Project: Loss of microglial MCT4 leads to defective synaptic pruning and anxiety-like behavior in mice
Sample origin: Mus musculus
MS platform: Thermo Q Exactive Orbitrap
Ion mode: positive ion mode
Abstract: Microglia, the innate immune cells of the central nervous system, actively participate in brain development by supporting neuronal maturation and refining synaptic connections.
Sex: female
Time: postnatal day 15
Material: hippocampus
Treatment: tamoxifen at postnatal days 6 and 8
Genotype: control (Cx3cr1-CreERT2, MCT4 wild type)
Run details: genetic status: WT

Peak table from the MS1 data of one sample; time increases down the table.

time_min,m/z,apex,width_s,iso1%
0.65,223.972,3.5e5,2,-
0.65,295.000,3.4e5,2,-
0.65,345.079,1.6e5,1,-
0.66,149.058,6.2e5,2,-
0.66,392.056,6.2e5,2,-
0.66,231.065,6.1e5,2,-
0.66,272.091,5.9e5,2,-
0.66,545.086,5.7e5,2,-
0.66,203.150,5.7e5,1,-
0.66,288.992,5.5e5,2,-
0.66,108.011,5.4e5,2,-
0.66,420.015,5.1e5,2,-
0.66,376.051,4.8e5,2,-
0.66,541.018,4.7e5,1,-
0.66,123.515,4.6e5,2,-
0.66,647.135,4.5e5,1,-
0.66,811.032,4.5e5,1,-
0.66,131.047,4.4e5,3,-
0.66,525.100,4.3e5,1,-
0.66,501.065,4.2e5,2,-
0.66,204.996,4.1e5,3,-
0.66,456.084,4.0e5,1,-
0.66,509.089,4.0e5,1,-
0.66,304.997,3.9e5,1,-
0.66,110.522,3.7e5,3,-
0.66,400.029,3.7e5,2,-
0.66,82.065,3.6e5,2,-
0.66,555.026,3.5e5,1,-
0.66,539.052,3.3e5,2,-
0.66,325.092,2.7e5,2,-
0.66,576.976,2.7e5,1,-
0.66,253.032,2.7e5,2,-
0.66,451.025,2.2e5,2,-
0.66,489.114,1.8e5,2,-
0.66,452.009,5.8e5,2,-
0.66,345.983,5.8e5,2,-
0.66,131.034,5.1e5,2,-
0.66,326.994,5.1e5,2,-
0.66,110.027,5.0e5,2,-
0.66,289.079,5.0e5,1,-
0.66,427.095,4.8e5,2,-
0.66,127.022,4.7e5,3,-
0.66,295.057,4.5e5,2,-
0.66,215.070,4.4e5,1,-
0.66,430.012,4.4e5,2,-
0.66,561.059,3.6e5,2,-
0.66,279.048,3.3e5,2,-
0.66,246.022,3.1e5,3,-
0.67,115.050,6.3e5,2,-
0.67,191.103,5.0e5,2,-
0.67,188.103,3.9e5,2,-
0.67,214.051,3.8e5,3,-
0.67,167.049,3.6e5,3,-
0.67,330.010,3.2e5,3,-
0.67,87.055,3.0e5,2,-
0.67,127.019,2.7e5,3,-
0.67,121.012,2.7e5,3,-
0.67,545.029,2.6e5,2,-
0.67,447.067,1.9e5,2,-
0.67,445.974,1.7e5,3,-
0.67,277.140,1.6e5,2,-
0.68,261.994,4.9e5,4,-
0.68,326.011,3.2e5,3,-
0.68,291.130,2.0e5,3,-
0.68,152.014,6.4e5,3,-
0.68,292.103,3.8e5,2,-
0.68,311.022,2.5e5,2,-
0.68,256.944,2.4e5,2,-
0.68,298.993,2.3e5,3,-
0.69,140.507,5.9e5,3,-
0.69,274.092,5.5e5,2,-
0.69,158.962,4.5e5,3,-
0.69,134.117,3.8e5,1,-
0.69,99.014,3.6e5,1,-
0.69,408.090,2.8e5,2,-
0.69,173.092,2.6e5,2,-
0.69,192.024,2.2e5,3,-
0.69,236.972,1.7e5,6,-
0.69,325.043,4.8e5,7,-
0.69,237.956,3.8e5,3,-
0.69,347.025,2.6e5,5,-
0.69,318.945,2.3e5,3,-
0.70,387.010,6.2e5,2,-
0.70,152.056,6.1e5,1,-
0.70,144.102,4.9e5,2,-
0.70,474.069,4.6e5,2,-
0.70,496.108,4.1e5,2,-
0.70,134.027,3.5e5,1,-
0.70,231.097,3.2e5,2,-
0.70,490.073,3.1e5,2,-
0.70,174.088,2.4e5,1,-
0.70,175.002,6.3e5,2,-
0.70,242.087,6.2e5,2,-
0.70,148.097,6.1e5,1,-
0.70,192.160,6.1e5,1,-
0.70,233.059,5.9e5,1,-
0.70,245.161,5.9e5,1,-
0.70,400.157,5.9e5,2,-
0.70,233.113,5.2e5,2,-
0.70,76.021,5.0e5,1,-
